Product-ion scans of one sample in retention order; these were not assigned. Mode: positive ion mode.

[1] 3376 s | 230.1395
-----
42.034 / 134
58.065 / 12
62.060 / 102
82.066 / 344
107.060 / 341
124.087 / 471
148.083 / 49
149.081 / 276
149.123 / 12
189.110 / 20
212.053 / 46
230.138 / 1000
-----

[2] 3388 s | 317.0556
-----
45.044 / 47
88.076 / 47
135.093 / 28
173.132 / 54
213.046 / 406
243.058 / 71
271.050 / 1000
299.042 / 134
317.056 / 687
-----

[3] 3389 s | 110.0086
-----
66.018 / 208
68.983 / 1000
83.061 / 347
-----

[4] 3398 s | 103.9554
-----
45.034 / 1000
-----

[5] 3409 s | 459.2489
-----
45.046 / 1000
46.047 / 40
68.046 / 34
99.044 / 21
119.086 / 229
129.056 / 82
135.082 / 108
153.028 / 32
208.983 / 84
345.989 / 45
413.084 / 51
416.208 / 62
418.992 / 38
-----

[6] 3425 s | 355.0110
-----
62.930 / 72
90.088 / 59
137.055 / 76
138.966 / 86
143.082 / 229
157.095 / 69
190.975 / 54
195.953 / 145
201.085 / 110
234.965 / 55
247.093 / 351
263.155 / 143
265.012 / 96
294.989 / 1000
301.274 / 57
309.002 / 185
314.911 / 128
355.013 / 433
-----

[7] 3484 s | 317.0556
-----
71.087 / 58
84.046 / 40
111.079 / 54
114.067 / 38
169.059 / 44
183.174 / 39
185.053 / 39
213.044 / 165
227.035 / 28
227.057 / 48
229.027 / 34
236.105 / 29
243.053 / 114
255.054 / 35
271.050 / 1000
272.053 / 79
299.044 / 125
317.055 / 961
-----

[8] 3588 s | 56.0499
-----
40.019 / 71
41.027 / 1000
54.034 / 114
56.050 / 713
-----

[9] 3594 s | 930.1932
-----
132.066 / 29
293.097 / 1000
294.101 / 132
638.101 / 350
639.096 / 73
-----

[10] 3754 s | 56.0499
-----
40.019 / 147
41.027 / 1000
54.035 / 160
56.050 / 478
-----

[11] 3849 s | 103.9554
-----
45.034 / 272
58.063 / 383
60.080 / 1000
60.099 / 116
60.111 / 27
60.124 / 38
-----

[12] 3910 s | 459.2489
-----
45.045 / 1000
89.058 / 71
129.052 / 126
214.910 / 123
339.927 / 58
347.177 / 133
396.958 / 57
403.238 / 69
413.937 / 43
441.789 / 78
-----

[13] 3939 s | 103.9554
-----
45.034 / 99
58.066 / 347
60.081 / 1000
78.045 / 136
-----

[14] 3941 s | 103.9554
-----
45.034 / 622
45.055 / 37
59.068 / 419
60.079 / 118
77.013 / 414
78.046 / 1000
78.080 / 42
-----

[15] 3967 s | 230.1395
-----
44.049 / 96
62.059 / 86
82.068 / 73
84.959 / 85
107.059 / 106
107.081 / 11
112.896 / 15
124.086 / 266
148.087 / 287
148.142 / 9
156.889 / 198
189.111 / 172
203.123 / 16
212.183 / 39
230.137 / 1000
-----

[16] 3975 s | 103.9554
-----
58.066 / 639
58.942 / 230
60.044 / 793
60.081 / 1000
-----

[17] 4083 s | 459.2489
-----
45.046 / 1000
119.084 / 82
169.092 / 31
242.169 / 35
249.157 / 72
296.831 / 63
327.952 / 32
347.169 / 47
442.806 / 72
-----

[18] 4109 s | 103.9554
-----
45.034 / 935
58.066 / 375
60.078 / 319
72.082 / 1000
77.038 / 478
-----

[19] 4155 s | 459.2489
-----
45.045 / 1000
46.049 / 177
73.027 / 48
89.059 / 38
119.082 / 125
121.049 / 141
135.077 / 76
214.138 / 26
368.759 / 67
395.783 / 53
401.778 / 80
415.215 / 71
459.251 / 156
-----

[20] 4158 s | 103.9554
-----
60.081 / 1000
72.081 / 903
72.103 / 59
-----

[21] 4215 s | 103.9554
-----
44.050 / 65
45.035 / 144
45.899 / 45
60.080 / 1000
-----

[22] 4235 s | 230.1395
-----
40.970 / 128
42.034 / 119
84.960 / 159
107.057 / 10
112.899 / 68
124.086 / 202
148.083 / 138
148.122 / 7
156.887 / 49
172.085 / 54
189.112 / 169
213.107 / 38
230.138 / 1000
-----

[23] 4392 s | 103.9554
-----
58.064 / 174
60.082 / 1000
72.081 / 233
-----

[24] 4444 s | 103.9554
-----
45.033 / 681
58.066 / 670
60.081 / 1000
-----

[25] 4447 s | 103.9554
-----
59.074 / 595
60.081 / 1000
72.080 / 209
-----

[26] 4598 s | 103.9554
-----
44.049 / 287
45.034 / 538
71.951 / 1000
72.081 / 305
-----

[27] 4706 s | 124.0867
-----
42.034 / 1000
43.019 / 228
43.033 / 48
64.927 / 51
83.060 / 979
107.061 / 185
124.084 / 960
-----

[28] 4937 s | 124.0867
-----
42.034 / 1000
54.034 / 110
66.034 / 267
81.056 / 109
83.061 / 427
106.956 / 120
107.058 / 131
124.085 / 840
-----

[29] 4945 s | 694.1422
-----
327.203 / 45
401.767 / 125
581.906 / 265
629.625 / 93
694.137 / 1000
-----

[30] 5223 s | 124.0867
-----
42.035 / 1000
43.016 / 61
67.029 / 137
83.059 / 328
124.084 / 862
-----

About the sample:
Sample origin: Homo sapiens
Acquired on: 6545 Q-TOF LC/MS
Dose: 15 uL injection
Study: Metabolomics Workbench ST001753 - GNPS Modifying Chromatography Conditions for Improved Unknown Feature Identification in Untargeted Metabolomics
